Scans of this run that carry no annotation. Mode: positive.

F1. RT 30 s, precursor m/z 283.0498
**dominant [over 50%]** 283.0503
**major [15 to 50%]** 181.0851 / 223.0993 / 241.0965
**minor [4 to 15%]** 114.9651 / 119.0494 / 171.0233 / 197.0721 / 226.0757 / 229.0930
**trace [up to 4%]** 91.0559 / 163.0824 / 167.0659 / 170.0869 / 179.0764 / 198.0850 / 211.0881 / 212.1007 / 227.0905 / 227.1160 / 255.1158

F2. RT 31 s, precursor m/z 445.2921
**dominant [over 50%]** 59.0643 / 445.2865
**major [15 to 50%]** 251.0972 / 251.1114 / 271.2055
**minor [4 to 15%]** 195.0365 / 253.1976 / 256.0167
**trace [up to 4%]** 404.0806

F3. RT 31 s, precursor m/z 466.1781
**dominant [over 50%]** 393.0855
**major [15 to 50%]** 337.0257 / 367.9972 / 449.1490 / 449.1721
**minor [4 to 15%]** 163.0154 / 278.0110 / 307.9828 / 337.0453 / 368.0115 / 393.1222
**trace [up to 4%]** 195.0341

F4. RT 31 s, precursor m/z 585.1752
**dominant [over 50%]** 585.1730
**major [15 to 50%]** 299.1389
**minor [4 to 15%]** 298.1236 / 355.0722 / 381.0836 / 423.0946 / 567.1510
**trace [up to 4%]** 195.0374 / 241.0981 / 288.1400 / 297.1235 / 381.1166 / 449.1941 / 462.2069 / 525.0013 / 525.1247 / 557.2476

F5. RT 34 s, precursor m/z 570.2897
**dominant [over 50%]** 195.0361 / 570.2890
**minor [4 to 15%]** 116.9682

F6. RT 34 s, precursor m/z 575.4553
**dominant [over 50%]** 575.4525
**major [15 to 50%]** 142.1593 / 200.1998 / 376.2594
**minor [4 to 15%]** 195.0360
**trace [up to 4%]** 116.9658 / 200.1610 / 381.2709 / 530.2078

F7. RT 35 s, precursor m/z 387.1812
**dominant [over 50%]** 105.0717 / 195.0393 / 387.1855
**major [15 to 50%]** 346.0203
**minor [4 to 15%]** 79.0551 / 121.0710 / 129.0545 / 206.9295 / 245.0815 / 267.1316 / 302.0173 / 327.0781
**trace [up to 4%]** 93.0735 / 327.0935

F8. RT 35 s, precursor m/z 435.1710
**dominant [over 50%]** 229.0030 / 435.1707
**major [15 to 50%]** 165.0309 / 183.0424 / 376.2603
**minor [4 to 15%]** 117.0113 / 147.0208 / 195.0370 / 379.1033 / 379.1282 / 417.1582
**trace [up to 4%]** 57.0798 / 82.9937 / 83.0510 / 135.0302 / 159.0202 / 361.1035 / 379.1190

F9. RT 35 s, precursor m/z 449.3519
**dominant [over 50%]** 376.2612 / 393.0862 / 449.3477
**major [15 to 50%]** 337.0222
**minor [4 to 15%]** 74.0979 / 195.0321 / 253.1891 / 271.2128 / 431.3174
**trace [up to 4%]** 413.3059 / 432.1740

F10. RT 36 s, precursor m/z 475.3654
**dominant [over 50%]** 376.2614 / 475.3666
**major [15 to 50%]** 415.2091
**minor [4 to 15%]** 100.1134 / 414.2083 / 416.2175
**trace [up to 4%]** 59.0618 / 195.0360

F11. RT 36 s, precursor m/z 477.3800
**dominant [over 50%]** 102.1289 / 376.2636 / 477.3863
**minor [4 to 15%]** 59.0640 / 102.0965 / 193.0968 / 271.2105 / 302.1833 / 372.1692

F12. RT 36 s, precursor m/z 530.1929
**dominant [over 50%]** 341.1150 / 530.1918
**major [15 to 50%]** 512.1882
**minor [4 to 15%]** 278.0844 / 409.1396 / 471.1516
**trace [up to 4%]** 190.0848 / 279.1098 / 323.1075 / 339.1199 / 340.1155 / 484.2069

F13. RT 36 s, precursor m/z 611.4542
**dominant [over 50%]** 376.2615 / 611.4526
**major [15 to 50%]** 219.1752
**trace [up to 4%]** 195.0429 / 555.1003

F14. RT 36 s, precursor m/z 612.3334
**dominant [over 50%]** 237.0842
**major [15 to 50%]** 195.0372 / 612.3326
**minor [4 to 15%]** 376.2635 / 377.2641
**trace [up to 4%]** 314.1506

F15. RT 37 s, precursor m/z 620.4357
**dominant [over 50%]** 245.1863 / 620.4324
**major [15 to 50%]** 576.2234
**minor [4 to 15%]** 398.2339

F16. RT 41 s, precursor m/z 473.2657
**dominant [over 50%]** 473.2644
**major [15 to 50%]** 59.0645
**minor [4 to 15%]** 116.9687 / 195.0365 / 279.0915
**trace [up to 4%]** 237.0834 / 237.0930 / 279.1123 / 376.2709 / 387.1858 / 413.0841 / 413.1644 / 424.2698 / 432.1802

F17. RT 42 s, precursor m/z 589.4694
**dominant [over 50%]** 589.4699
**major [15 to 50%]** 156.1750 / 214.2172 / 376.2604
**minor [4 to 15%]** 195.0377 / 201.0442 / 214.1078 / 214.1580 / 395.0738 / 464.2185 / 529.1058 / 529.2050 / 529.2313 / 529.2869 / 531.1954 / 548.2772
**trace [up to 4%]** 59.0625 / 127.0917 / 131.0859 / 186.0736 / 196.1422 / 203.1397 / 214.1209 / 283.1057 / 293.1487 / 348.2059 / 436.1454 / 464.2614 / 467.3042 / 469.2487 / 503.2225 / 511.2107 / 529.1855 / 530.1810 / 571.2413 / 571.3281

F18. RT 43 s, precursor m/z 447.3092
**dominant [over 50%]** 447.3101
**major [15 to 50%]** 255.2101 / 273.2213 / 331.1306 / 387.1912 / 391.1073
**minor [4 to 15%]** 147.1169 / 165.0324 / 175.0124 / 195.0364 / 335.0410 / 353.1886 / 391.1424
**trace [up to 4%]** 59.0644 / 60.0691 / 159.1193 / 161.1319 / 173.1307 / 187.0136 / 231.0808 / 241.0652 / 253.0918 / 297.1271 / 401.3000 / 401.3382 / 405.9449 / 411.2867 / 411.3199 / 429.3016 / 429.3367 / 445.7781

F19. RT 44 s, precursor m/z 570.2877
**dominant [over 50%]** 195.0362 / 570.2880
**minor [4 to 15%]** 116.9683

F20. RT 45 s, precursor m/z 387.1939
**dominant [over 50%]** 331.1309 / 387.1940
**major [15 to 50%]** 175.0154
**minor [4 to 15%]** 231.0780 / 275.0692 / 370.1880
**trace [up to 4%]** 314.1250

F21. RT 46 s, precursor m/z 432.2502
**dominant [over 50%]** 387.1965
**major [15 to 50%]** 195.0349 / 238.0868 / 331.1260 / 331.1381 / 391.1683
**minor [4 to 15%]** 119.0866 / 135.0808 / 175.0162 / 196.0384 / 237.0797 / 238.0984 / 396.3029 / 415.1985 / 415.2110
**trace [up to 4%]** 231.0790

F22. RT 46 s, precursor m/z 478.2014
**dominant [over 50%]** 461.1848 / 478.2036
**major [15 to 50%]** 405.1216 / 460.1947
**minor [4 to 15%]** 271.1094 / 273.0220 / 358.1533 / 405.1388 / 450.2066
**trace [up to 4%]** 269.1261

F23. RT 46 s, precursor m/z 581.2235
**dominant [over 50%]** 195.0356 / 581.2278
**minor [4 to 15%]** 116.9684 / 295.1093 / 537.2563

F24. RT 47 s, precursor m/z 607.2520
**dominant [over 50%]** 590.2310
**major [15 to 50%]** 534.1653 / 607.2495
**minor [4 to 15%]** 369.1792 / 544.1813
**trace [up to 4%]** 313.1190

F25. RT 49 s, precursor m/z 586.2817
**dominant [over 50%]** 195.0361 / 586.2819
**major [15 to 50%]** 116.9693
**minor [4 to 15%]** 392.2540
**trace [up to 4%]** 217.0168 / 392.1696 / 526.1473

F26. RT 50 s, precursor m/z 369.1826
**dominant [over 50%]** 313.1202 / 369.1832
**major [15 to 50%]** 83.0508 / 175.0123
**minor [4 to 15%]** 227.0448 / 257.0588 / 313.1403
**trace [up to 4%]** 57.0753 / 129.0731 / 195.0379

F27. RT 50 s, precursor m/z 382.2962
**dominant [over 50%]** 195.0376 / 382.2918
**major [15 to 50%]** 329.2521 / 347.2465 / 365.2736
**minor [4 to 15%]** 85.0347 / 253.2279 / 284.0209 / 301.2507 / 319.2651 / 347.2623
**trace [up to 4%]** 196.0365

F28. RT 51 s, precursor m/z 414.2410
**dominant [over 50%]** 414.2391
**minor [4 to 15%]** 369.1819
**trace [up to 4%]** 195.0384 / 294.0025 / 354.0070

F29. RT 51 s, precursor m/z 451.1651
**dominant [over 50%]** 451.1626
**major [15 to 50%]** 331.1299 / 377.0931 / 387.1890 / 395.0994 / 433.1547
**minor [4 to 15%]** 165.0337 / 339.0469
**trace [up to 4%]** 117.0105 / 175.0108 / 175.0253 / 181.0293 / 214.9514 / 227.0485 / 275.0655 / 313.1236 / 321.0370 / 331.1468 / 331.1609

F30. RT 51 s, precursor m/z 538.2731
**dominant [over 50%]** 451.1648 / 538.2655
**major [15 to 50%]** 395.0988 / 493.2066
**minor [4 to 15%]** 331.1288 / 387.1853 / 493.1978

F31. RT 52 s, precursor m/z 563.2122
**dominant [over 50%]** 195.0367
**major [15 to 50%]** 563.2114
**minor [4 to 15%]** 59.0626 / 116.9676 / 369.0338 / 371.0585

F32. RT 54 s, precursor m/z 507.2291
**dominant [over 50%]** 433.1347 / 451.1654
**major [15 to 50%]** 331.1362 / 377.0915 / 395.1074 / 451.1964
**minor [4 to 15%]** 387.2351 / 395.0946
**trace [up to 4%]** 195.0365 / 195.0483

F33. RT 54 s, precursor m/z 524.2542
**dominant [over 50%]** 451.1642
**major [15 to 50%]** 395.1037
**minor [4 to 15%]** 331.1298 / 377.0909 / 387.1933 / 433.1538 / 507.2192 / 524.2521
**trace [up to 4%]** 321.0359 / 339.0445

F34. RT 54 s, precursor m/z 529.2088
**dominant [over 50%]** 473.1460
**major [15 to 50%]** 529.2075
**minor [4 to 15%]** 409.1758

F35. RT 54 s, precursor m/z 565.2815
**dominant [over 50%]** 371.0540
**major [15 to 50%]** 195.0355 / 565.2800
**minor [4 to 15%]** 116.9681 / 268.9481 / 310.9972 / 329.0062 / 509.2174
**trace [up to 4%]** 59.0639 / 353.0461

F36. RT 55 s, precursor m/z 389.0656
**dominant [over 50%]** 195.0361
**major [15 to 50%]** 116.9685 / 371.0563
**minor [4 to 15%]** 134.9783 / 389.0656
**trace [up to 4%]** 152.9894

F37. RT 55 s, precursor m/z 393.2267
**dominant [over 50%]** 376.2588
**major [15 to 50%]** 149.0238 / 337.0292
**minor [4 to 15%]** 57.0722 / 115.0767 / 116.9695 / 195.0355 / 273.1579 / 302.1821 / 309.1978

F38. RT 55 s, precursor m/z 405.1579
**dominant [over 50%]** 349.0968
**major [15 to 50%]** 175.0167 / 195.0355 / 293.0318
**minor [4 to 15%]** 55.0598 / 116.9702 / 293.0513
**trace [up to 4%]** 119.0265 / 175.0357

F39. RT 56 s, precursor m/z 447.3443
**dominant [over 50%]** 195.0383
**major [15 to 50%]** 59.0635 / 165.0296 / 253.0916 / 353.1992
**minor [4 to 15%]** 147.0837 / 165.0356 / 365.1568 / 387.3309 / 391.1352 / 429.3267

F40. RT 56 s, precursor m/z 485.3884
**dominant [over 50%]** 414.3420
**major [15 to 50%]** 55.0577 / 163.0726
**minor [4 to 15%]** 147.1214 / 431.3502

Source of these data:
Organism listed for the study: Homo sapiens/Rattus norvegicus
This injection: method: QTOF positive mode
Title: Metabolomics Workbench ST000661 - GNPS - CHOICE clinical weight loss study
